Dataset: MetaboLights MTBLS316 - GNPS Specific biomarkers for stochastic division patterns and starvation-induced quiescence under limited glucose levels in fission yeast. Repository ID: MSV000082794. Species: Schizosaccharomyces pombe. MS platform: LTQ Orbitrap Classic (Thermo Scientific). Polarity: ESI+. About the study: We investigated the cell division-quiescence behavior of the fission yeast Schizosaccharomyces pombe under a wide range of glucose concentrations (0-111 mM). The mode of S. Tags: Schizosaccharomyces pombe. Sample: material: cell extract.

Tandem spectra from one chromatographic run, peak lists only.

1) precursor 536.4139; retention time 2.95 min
239.1480 100
501.3803 16
197.0520 13
503.1108 11
289.1756 6
362.3411 6
217.0334 6
306.0316 6
376.1440 6
186.1298 5
371.8668 5
253.7808 5
250.0509 5

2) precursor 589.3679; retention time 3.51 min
407.1671 100
301.1029 13
257.0779 10
197.0496 7
345.1317 7
363.1415 5

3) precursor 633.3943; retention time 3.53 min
451.1927 100
301.1057 18
257.0763 11
345.1338 10
197.0479 9
407.1678 6
391.2041 5
281.9665 5
311.8120 5
489.0800 5
456.0740 5
278.6909 4
205.8577 4

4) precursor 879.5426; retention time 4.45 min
440.2767 100
422.2661 38
543.3736 15
713.9707 9
592.2825 7
279.9212 6
824.5400 6
629.9839 5
261.7924 5
363.1216 5
265.0686 5

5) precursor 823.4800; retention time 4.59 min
412.2447 100
413.2473 36
394.2340 33
395.2371 13
515.3431 11
426.2597 5
516.3468 5

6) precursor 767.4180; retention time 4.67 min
384.2134 100
366.2032 32
487.3133 15
398.2302 7

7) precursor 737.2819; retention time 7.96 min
499.1854 100
197.0492 16
261.0849 14
192.1790 6
195.1676 6
233.2126 5
678.0382 5

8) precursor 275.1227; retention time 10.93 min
240.0860 100
110.0020 14
212.0916 13
197.0462 13
228.0980 6
148.9626 5
89.9799 5
100.8584 5
221.0702 5

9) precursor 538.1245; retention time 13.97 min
334.0513 100
409.0840 37
306.0566 33
231.0424 21
317.0256 13
197.0428 7

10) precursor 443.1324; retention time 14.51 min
250.0927 100
298.0961 98
136.0607 17
110.0054 14
197.0454 14
143.1686 6
268.8044 6
279.2386 6
264.1724 6
124.9411 5

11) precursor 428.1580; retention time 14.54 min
299.1165 100
110.0047 17
197.0460 16
155.0646 9
385.7973 7
209.2438 6
314.1614 6
328.0266 6
174.9150 6
339.0057 6
132.1350 5
298.0981 5
111.1504 5
166.0807 5

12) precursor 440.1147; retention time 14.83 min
261.0364 100
110.0048 18
197.0472 13
381.7787 6
197.1389 5
276.7218 5

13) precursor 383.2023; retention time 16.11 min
322.1859 100
110.0042 17
197.0457 15
95.0574 6
263.8542 6
113.0138 6
343.7513 5
115.9872 5
273.9597 5

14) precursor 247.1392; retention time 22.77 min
175.1183 100
110.0048 11
197.0332 11
124.1328 4
124.1656 4

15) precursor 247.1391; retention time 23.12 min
175.1184 100
110.0050 17
197.0337 14
103.8826 6
95.9556 6
143.0404 6
175.8035 5
228.0996 5
